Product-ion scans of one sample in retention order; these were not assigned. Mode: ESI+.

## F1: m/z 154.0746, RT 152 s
96.0331 7
97.9582 4
105.0399 9
109.0662 4
113.9639 4
131.9754 5
134.0369 1
134.0629 11
142.9833 7
151.0257 5
151.0357 6
154.0740 100

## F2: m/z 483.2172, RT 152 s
157.0858 1
173.0446 1
215.1592 1
225.0606 1
232.0923 1
308.1578 2
314.0144 2
330.0014 2
331.0125 1
333.2439 1
347.0081 2
348.1777 1
349.0123 3
367.1102 3
370.9924 1
385.1173 1
391.0559 1
391.0905 2
427.1479 1
437.0986 1
445.0804 1
466.8715 1
480.2481 1
480.5270 1
481.1747 1
481.2259 4
483.2183 100

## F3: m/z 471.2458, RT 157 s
183.1481 4
203.0003 3
203.9095 5
209.0728 2
222.0879 3
242.1109 8
264.1206 100
283.0527 3
298.9246 6
327.2471 3
338.8873 4
339.1050 5
357.1243 13
401.2258 3
406.9867 4
415.2901 4
422.2040 6
439.1761 4
449.4688 3
452.2226 4
455.2531 20
456.2492 4
458.8271 2
468.1883 2
468.2435 7
469.2559 6
469.4788 4

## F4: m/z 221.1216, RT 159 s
107.0686 4
114.0460 13
134.0584 11
154.0742 100
165.0356 3
170.9656 6
173.0413 6
184.9692 5
191.0310 6
191.0622 7
192.0541 4
194.1457 4
203.0754 4
209.0567 5

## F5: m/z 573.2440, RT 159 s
527.2368 6
528.2401 5
571.2721 100

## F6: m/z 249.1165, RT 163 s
117.0960 4
131.0847 5
157.0497 6
159.0791 10
161.0613 2
175.0714 3
181.0417 5
184.0824 6
187.0790 7
189.0409 10
189.0807 5
205.1021 7
207.0492 3
209.0608 4
216.0806 6
227.1025 27
230.0453 4
233.0784 6
249.1169 100

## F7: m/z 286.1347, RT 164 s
89.0578 3
105.0385 1
108.0488 3
145.0155 1
152.0576 4
154.0733 8
156.0124 22
157.0125 1
161.0623 3
167.0642 9
174.0726 5
183.0776 2
189.0452 2
189.0756 20
189.1072 1
191.1017 1
196.0860 14
207.0525 4
211.0927 10
212.0863 1
219.0546 1
233.0647 3
241.0320 2
251.0778 1
262.1394 1
263.0789 2
264.1213 6
286.1355 100

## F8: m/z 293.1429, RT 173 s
89.0607 2
133.0846 1
137.0366 1
145.0160 1
152.0558 1
157.0834 38
158.0867 5
161.0623 1
163.0206 1
174.0719 1
184.0785 1
189.0424 3
196.0833 3
205.0916 2
207.0519 3
218.1021 2
227.1050 3
233.0665 5
235.1078 1
240.1135 2
249.1174 4
250.1215 1
251.0801 4
271.1310 8
277.0971 4
293.1432 100

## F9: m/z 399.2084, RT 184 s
89.0606 12
101.0599 2
133.0857 9
167.0679 3
177.1175 2
178.1105 2
193.0674 2
262.1318 2
263.0795 3
281.0925 7
283.1778 2
307.1392 3
315.0832 2
317.1572 3
335.1843 3
339.1213 2
353.1849 2
361.1743 3
366.2038 3
374.6835 3
383.1458 6
388.2114 5
389.7245 2
393.2111 7
396.7010 21
397.2031 7
397.7017 5
399.2093 100

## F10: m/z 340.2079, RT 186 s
87.0459 5
89.0599 95
102.0689 9
124.0784 9
133.0860 100
134.0883 5
146.0941 3
151.0930 5
155.0959 8
158.0879 3
164.1050 8
168.1064 4
177.1106 60
178.1179 9
195.1246 5
199.1241 3
209.0629 5
219.1226 5
221.1376 24
222.1380 5
236.0965 4
239.1487 7
243.1525 4
283.1756 14
299.1402 3
327.1991 5
328.2142 3
340.2053 6

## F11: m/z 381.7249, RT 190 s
89.0614 100
133.0855 47
166.0941 13
177.1114 56
188.1018 41
189.0436 22
193.0622 12
195.1930 11
199.1261 16
210.1145 36
218.1026 11
221.1353 11
227.0993 11
232.1326 25
237.0639 11
254.1427 29
255.0397 11
267.0724 13
283.1728 22
321.1238 20
331.1753 17
337.1176 13
359.1732 22
365.1609 12
370.7296 12
373.2115 50
373.2704 13
373.7175 46

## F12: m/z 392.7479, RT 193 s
89.0598 67
131.0710 7
133.0868 100
144.0704 7
166.0873 6
177.1109 59
181.0583 6
188.1005 18
191.0598 16
193.0968 6
195.1186 8
197.1214 6
199.1229 13
221.1367 25
222.1411 6
239.1456 17
249.1012 6
267.0868 6
279.0892 6
309.6938 7
368.0881 6
371.2188 7
372.1695 6
376.8453 6
377.1740 6
384.2374 8
384.7291 7
391.2438 7

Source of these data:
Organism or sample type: Homo sapiens
MS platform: maXis
Material: facial skin swab
Method: C18 reverse phase, ESI positive, maXis
Clinical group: healthy
Extract: ethanol-water 1:1
Dataset: Shiseido skin samples
Repository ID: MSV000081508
